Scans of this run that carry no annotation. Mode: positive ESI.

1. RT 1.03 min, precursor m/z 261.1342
133.016 30
151.029 28
157.094 20
173.045 37
178.932 33
183.018 34
191.061 58
209.070 103
215.089 37
217.949 31
219.016 33
219.054 86
220.041 19
237.063 217
237.958 17
238.066 38
244.933 27
254.978 27
258.989 25
261.133 999

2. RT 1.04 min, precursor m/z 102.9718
79.021 113
84.959 999
88.023 667
97.030 919
100.037 293

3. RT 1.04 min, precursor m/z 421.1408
157.075 105
157.087 94
191.058 219
211.068 292
219.048 127
241.038 360
259.044 196
266.900 158
287.037 266
288.067 70
288.923 123
291.069 75
295.852 88
305.055 999
306.047 99
328.372 124
336.903 95
349.057 108
360.365 123
373.006 118
375.126 114
386.834 104
387.902 203
389.916 76
390.863 85
397.887 164
402.104 108
404.873 104

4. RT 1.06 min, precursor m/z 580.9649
157.087 480
272.894 454
314.851 490
320.385 291
321.132 276
352.404 298
368.889 389
374.828 410
375.831 541
392.838 668
401.828 272
410.839 599
412.835 396
430.848 301
446.860 999
447.859 349
448.862 291
448.954 305
464.874 828
466.950 316
482.885 334
483.943 421
484.980 461
486.924 294
490.540 400
507.864 305
525.824 291
562.952 352

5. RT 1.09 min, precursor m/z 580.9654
312.923 184
324.846 290
333.858 279
368.886 720
369.898 200
374.821 190
382.851 192
386.902 274
390.911 310
406.998 177
407.861 220
410.843 579
446.869 581
448.850 233
466.970 277
468.965 184
469.829 210
471.761 225
482.949 251
484.989 489
486.423 205
486.968 228
488.430 292
504.499 182
505.918 248
522.778 269
526.870 195
580.960 999

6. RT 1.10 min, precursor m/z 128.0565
78.022 258
105.041 93
114.042 999
115.008 235
126.053 292

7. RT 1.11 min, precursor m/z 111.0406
79.009 738
87.007 705
88.024 999
97.030 679
100.031 294
104.032 72

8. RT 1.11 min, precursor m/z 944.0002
443.452 79
640.231 12
643.735 65
671.998 157
735.230 43
742.420 67
766.698 66
907.819 54
913.098 23
916.417 35
940.988 16
943.988 999

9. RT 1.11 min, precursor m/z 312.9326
111.041 268
210.952 258
213.134 222
219.091 171
258.891 118
265.892 179
276.907 601
277.903 150
290.896 212
292.115 249
294.923 999
295.918 319
308.909 232
312.932 888

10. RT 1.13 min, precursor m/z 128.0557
96.034 405
97.068 40
99.007 249
103.997 124
105.038 386
105.109 146
114.043 999
115.006 237

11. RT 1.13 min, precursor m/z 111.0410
79.019 166
88.024 999
91.029 346
106.057 85
108.016 261

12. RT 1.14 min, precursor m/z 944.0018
440.814 527
448.315 93
711.715 542
760.673 581
798.706 480
856.593 999
880.798 418
894.194 356

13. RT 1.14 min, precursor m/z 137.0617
84.960 999
102.970 350
104.029 520
109.075 248
113.968 391
115.005 194
119.001 364
120.980 877

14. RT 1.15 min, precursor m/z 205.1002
116.050 11
132.080 25
133.088 12
144.085 12
146.060 102
147.061 25
151.991 15
159.091 28
170.057 28
171.957 14
177.028 11
181.019 11
181.098 17
181.983 19
182.982 16
185.973 37
186.124 10
186.969 25
188.071 999
188.118 20
188.972 20
189.073 145
189.118 13
205.097 271

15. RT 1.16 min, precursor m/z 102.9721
84.962 999
85.928 41
88.024 134
90.071 25
97.029 377
102.970 196

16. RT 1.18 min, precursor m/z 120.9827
82.985 50
84.961 999
85.009 17
88.023 158
102.970 474
103.068 10
120.981 686

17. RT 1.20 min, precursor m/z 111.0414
79.019 125
81.665 64
90.526 824
90.722 85
94.757 199
98.512 337
99.009 145
99.334 28
99.533 999
105.442 168
108.540 225
109.514 202

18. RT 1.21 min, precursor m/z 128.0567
84.964 336
87.031 370
105.039 999
108.992 436
114.046 644
115.004 640
117.043 50
118.030 517
126.055 262

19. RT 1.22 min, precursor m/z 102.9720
79.018 128
84.959 999
85.964 95
88.025 212
94.992 91
97.026 155
102.971 156

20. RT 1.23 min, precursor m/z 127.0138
87.030 399
99.006 979
102.971 404
112.992 61
114.045 999
123.051 580
124.037 373

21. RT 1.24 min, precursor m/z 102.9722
79.019 121
84.960 999
88.026 99
97.028 113
97.992 109
100.964 24
102.974 175

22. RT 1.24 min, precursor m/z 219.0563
115.004 465
133.008 204
145.024 171
158.083 193
165.044 264
166.953 322
182.979 187
184.972 127
186.090 341
189.043 580
191.055 157
191.076 281
194.904 204
199.930 253
209.040 146
209.078 264
219.059 999

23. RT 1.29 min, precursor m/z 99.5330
79.019 723
87.986 99
88.023 999
89.024 221
90.948 243
97.028 330

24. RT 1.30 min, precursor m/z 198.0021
120.981 505
138.965 573
162.005 375
170.960 641
174.984 908
175.005 539
175.986 409
176.987 795
178.981 863
187.956 556
188.979 505
192.983 426
193.994 409
198.002 999

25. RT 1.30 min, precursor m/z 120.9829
84.961 999
88.023 25
93.056 40
97.009 37
97.030 34
102.033 37
102.971 392
103.017 35
120.982 361

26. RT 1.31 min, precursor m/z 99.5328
87.071 61
88.024 910
97.028 999

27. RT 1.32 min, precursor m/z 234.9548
133.019 80
171.036 84
180.919 79
187.007 89
189.043 80
191.019 58
191.066 64
198.043 83
198.939 95
200.074 147
207.027 52
207.059 126
209.033 79
209.072 411
210.989 115
212.916 54
216.943 385
219.058 147
219.999 20
230.909 21
234.951 999

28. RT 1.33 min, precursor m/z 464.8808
211.073 174
282.875 156
290.825 194
290.906 152
297.841 142
300.913 138
303.368 150
309.811 144
315.869 176
332.138 172
332.865 190
333.864 154
356.820 142
357.810 144
369.321 148
374.825 178
384.134 164
392.837 472
410.837 210
411.886 150
418.873 158
428.850 999
429.835 154
430.858 228
446.861 873
447.872 160
448.861 146
464.875 731

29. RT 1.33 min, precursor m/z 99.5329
77.997 264
79.016 583
88.024 557
97.030 999

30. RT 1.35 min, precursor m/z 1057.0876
136.073 327
154.081 175
391.001 47
532.179 116
582.947 182
640.826 137
650.427 54
652.990 57
657.730 52
721.729 161
744.572 43
782.706 201
860.710 206
885.973 192
897.108 128
928.215 223
943.988 999
944.087 121
945.005 173
954.542 83
966.068 173

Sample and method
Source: Homo sapiens
Instrument: maXis
Preparation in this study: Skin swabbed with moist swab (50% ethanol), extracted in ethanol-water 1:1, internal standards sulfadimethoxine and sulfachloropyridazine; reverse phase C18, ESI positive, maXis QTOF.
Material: facial skin swab
Method: C18 reverse phase, ESI positive, maXis
Extract: ethanol-water 1:1
Clinical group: healthy
Data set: Shiseido skin samples
Repository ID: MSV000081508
